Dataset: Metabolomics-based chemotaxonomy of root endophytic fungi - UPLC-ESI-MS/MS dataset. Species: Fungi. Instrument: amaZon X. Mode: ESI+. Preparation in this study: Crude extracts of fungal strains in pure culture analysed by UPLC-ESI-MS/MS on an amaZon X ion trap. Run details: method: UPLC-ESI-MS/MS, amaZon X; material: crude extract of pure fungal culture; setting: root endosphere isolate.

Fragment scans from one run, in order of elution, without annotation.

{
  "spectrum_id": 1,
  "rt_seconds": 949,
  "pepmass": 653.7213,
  "msms": {"255.1614": 24,"271.0892": 94,"313.1046": 284,"314.1354": 38,"317.1808": 28,"329.1282": 234,"330.1558": 30,"371.1554": 1000,"372.1887": 161,"373.1792": 43,"552.3425": 26,"605.4460": 21,"636.6006": 22,"651.4246": 29}
}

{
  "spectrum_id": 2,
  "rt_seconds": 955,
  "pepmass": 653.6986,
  "msms": {"271.0901": 79,"313.1224": 261,"314.1127": 44,"317.1540": 172,"329.1577": 132,"371.1634": 1000,"372.1999": 183,"373.1964": 92,"605.4878": 97,"635.4305": 41,"636.7416": 35,"637.2899": 36,"642.3215": 49,"642.8199": 38}
}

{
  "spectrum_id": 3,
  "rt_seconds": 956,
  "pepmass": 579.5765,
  "msms": {"297.0806": 414,"298.0356": 93,"461.2555": 78,"467.3380": 329,"519.3613": 1000,"520.3115": 230,"521.3281": 124,"547.3506": 172,"548.3267": 94,"560.3962": 234,"561.2217": 104,"561.4913": 82,"562.3360": 194,"563.3052": 88}
}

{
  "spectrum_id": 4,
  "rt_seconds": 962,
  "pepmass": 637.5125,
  "msms": {"237.1053": 67,"252.9817": 40,"295.1011": 164,"297.0840": 191,"355.1348": 620,"356.1812": 61,"519.3234": 253,"520.4103": 43,"535.3567": 76,"577.3662": 1000,"578.3424": 362,"579.4468": 87,"618.4020": 50,"635.4671": 74}
}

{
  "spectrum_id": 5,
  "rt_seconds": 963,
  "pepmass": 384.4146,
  "msms": {"111.0161": 48,"113.0610": 29,"130.0274": 24,"141.0565": 59,"157.0475": 30,"226.2315": 456,"227.2136": 101,"228.2399": 70,"244.2291": 1000,"245.2365": 147,"284.2093": 22,"312.2571": 116,"324.2358": 36,"365.1833": 24}
}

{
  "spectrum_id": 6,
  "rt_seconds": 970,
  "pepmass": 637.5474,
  "msms": {"253.0967": 40,"295.1151": 106,"297.0588": 68,"312.9926": 50,"355.1463": 495,"519.3761": 205,"520.4083": 55,"576.4789": 65,"577.3396": 1000,"578.4069": 425,"579.3116": 65,"579.4750": 59,"618.3358": 89,"619.2826": 71}
}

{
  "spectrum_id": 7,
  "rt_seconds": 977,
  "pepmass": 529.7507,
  "msms": {"255.1563": 65,"315.1012": 130,"317.1376": 248,"319.1465": 74,"359.1398": 151,"435.3264": 186,"467.2606": 68,"489.9655": 74,"493.3245": 1000,"494.2955": 434,"495.3496": 72,"511.2545": 167,"511.4904": 79,"513.3281": 74}
}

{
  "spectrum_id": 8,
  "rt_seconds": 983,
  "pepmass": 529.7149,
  "msms": {"315.1948": 304,"317.1176": 412,"328.1216": 241,"349.1129": 387,"483.1993": 361,"485.4185": 215,"487.0576": 184,"493.3841": 1000,"494.3157": 262,"495.2884": 237,"510.2023": 218,"511.3408": 724,"512.3746": 308,"513.3912": 517}
}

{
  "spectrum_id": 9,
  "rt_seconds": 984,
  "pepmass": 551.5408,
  "msms": {"237.1012": 181,"295.0720": 772,"298.2739": 546,"299.2656": 255,"323.3011": 693,"324.2404": 252,"465.1438": 232,"491.4817": 268,"492.3028": 217,"509.3250": 1000,"510.2458": 354,"531.4004": 198,"532.3249": 284,"534.4127": 260}
}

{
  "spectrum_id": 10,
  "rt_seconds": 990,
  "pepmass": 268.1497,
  "msms": {"100.0714": 141,"110.0590": 64,"133.9189": 61,"154.9395": 533,"174.8769": 105,"176.8187": 84,"182.9592": 51,"191.0530": 80,"207.0867": 78,"209.1082": 104,"210.9952": 1000,"224.2091": 86,"226.0775": 60,"251.1689": 130}
}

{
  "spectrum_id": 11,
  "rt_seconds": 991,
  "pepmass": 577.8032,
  "msms": {"237.1179": 131,"253.0087": 109,"295.0927": 601,"296.1467": 188,"299.1262": 769,"314.2567": 54,"367.1793": 51,"534.4445": 58,"535.2946": 1000,"536.2920": 223,"537.3792": 66,"558.4424": 58,"559.2227": 65,"560.3683": 117}
}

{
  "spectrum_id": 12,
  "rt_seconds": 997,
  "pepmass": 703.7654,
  "msms": {"263.0688": 311,"284.9237": 54,"358.9608": 70,"377.0323": 76,"416.1469": 84,"419.1111": 644,"420.1250": 97,"569.2657": 1000,"570.3168": 367,"656.9542": 73,"659.4000": 55,"682.1481": 73,"685.3156": 69,"686.1716": 88}
}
